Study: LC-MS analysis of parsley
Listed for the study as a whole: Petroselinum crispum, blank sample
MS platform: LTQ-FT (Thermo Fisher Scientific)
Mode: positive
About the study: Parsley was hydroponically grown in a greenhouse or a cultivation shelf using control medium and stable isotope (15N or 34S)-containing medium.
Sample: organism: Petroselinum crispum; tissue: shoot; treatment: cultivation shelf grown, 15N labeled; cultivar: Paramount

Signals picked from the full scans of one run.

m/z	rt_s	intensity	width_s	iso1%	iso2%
358.170	1079	7.9e4	42	-	-
358.170	1096	9.8e4	88	-	-
523.215	1100	1.1e5	61	25	-
698.307	1106	3.9e4	89	-	-
719.236	1118	9.2e4	131	-	-
471.220	1142	6.2e4	54	19	-
607.208	1217	1.2e5	7	31	82
614.349	1217	9.1e4	7	-	-
621.187	1217	8.9e4	8	23	-
579.198	1217	8.9e4	5	-	-
353.055	1217	8.2e4	7	-	-
552.915	1217	7.8e4	5	-	-
502.651	1217	4.9e4	5	-	-
653.198	1217	4.2e4	8	-	-
638.213	1217	3.7e4	8	-	-
503.109	1218	1.1e5	6	-	-
614.332	1218	7.9e4	6	-	-
552.901	1218	6.7e4	10	-	-
517.717	1218	6.0e4	15	-	-
562.953	1218	6.0e4	14	-	-
964.826	1218	5.8e4	14	-	-
519.212	1218	5.8e4	12	25	-
750.205	1218	5.7e4	12	-	-
670.098	1218	5.4e4	6	-	-
614.741	1218	5.0e4	14	-	-
843.097	1218	4.9e4	14	-	-
962.244	1218	4.9e4	15	-	-
516.973	1218	4.8e4	14	-	-
560.321	1218	4.8e4	12	-	-
967.422	1218	4.6e4	14	-	-
562.073	1218	4.4e4	14	-	-
518.463	1218	4.3e4	12	-	-
561.196	1218	4.3e4	14	51	-
502.638	1218	4.2e4	10	-	-
748.643	1218	4.1e4	12	-	-
675.751	1218	4.1e4	14	-	-
677.023	1218	4.0e4	12	-	-
747.088	1218	4.0e4	14	-	-
959.676	1218	3.9e4	14	-	-
673.221	1218	3.9e4	14	-	-
481.134	1218	3.8e4	14	-	-
612.646	1218	3.7e4	14	-	-
1120.611	1218	3.7e4	14	-	-
1124.114	1218	3.5e4	14	-	-
691.117	1220	6.4e4	14	-	-
515.109	1220	5.5e4	6	-	-
607.192	1220	5.3e4	6	-	-
789.843	1220	3.6e4	14	-	-
631.007	1221	6.1e4	6	-	-
438.980	1221	5.2e4	8	-	-
325.126	1221	4.3e4	8	-	-
552.898	1221	4.2e4	10	-	-
193.034	1221	4.1e4	8	-	-
409.019	1221	3.6e4	10	-	-
437.972	1223	7.2e4	12	-	-
647.075	1223	5.1e4	12	27	12
614.327	1225	4.3e4	20	-	-
550.197	1225	3.9e4	18	-	-
778.108	1225	3.4e4	15	38	-
571.127	1228	5.6e4	22	24	10
473.235	1235	8.1e4	34	18	-
310.074	1259	6.2e4	19	26	-
619.141	1259	4.8e4	19	20	7
614.359	1274	3.6e4	17	-	-
444.657	1276	3.9e4	7	-	-
614.335	1278	4.7e4	23	-	-
552.903	1278	3.9e4	9	-	-
247.058	1280	6.2e4	11	-	-
614.224	1280	4.9e4	39	19	-
691.123	1280	3.9e4	21	-	-
340.109	1281	9.6e4	37	25	-
510.177	1281	5.5e4	13	48	-
614.346	1281	4.9e4	18	-	-
552.913	1281	4.4e4	17	-	-
742.297	1281	3.6e4	15	29	-
402.160	1283	5.2e4	19	18	-
226.128	1287	8.5e4	22	9	-
247.058	1287	7.5e4	12	9	-
540.719	1287	6.9e4	28	-	-
614.324	1287	5.6e4	8	-	-
552.894	1287	5.2e4	10	-	-
547.205	1287	4.4e4	22	-	-
651.747	1287	3.9e4	22	30	-
808.029	1287	3.7e4	18	74	-
738.997	1287	3.7e4	24	-	-
209.101	1289	7.4e4	17	12	-
637.270	1289	6.6e4	28	24	-
644.265	1289	4.9e4	26	-	-
691.112	1289	4.8e4	10	-	-
439.178	1289	4.4e4	30	28	-
226.127	1289	4.3e4	22	18	-
833.385	1289	3.7e4	18	72	-
678.203	1291	8.2e4	33	25	9
436.170	1291	8.1e4	30	33	-
209.101	1291	7.7e4	28	12	-
549.239	1291	3.5e4	37	26	-
560.321	1291	3.4e4	41	-	-
325.113	1293	1.2e5	22	16	-
649.249	1293	5.1e4	35	-	-
843.097	1293	4.2e4	41	-	-
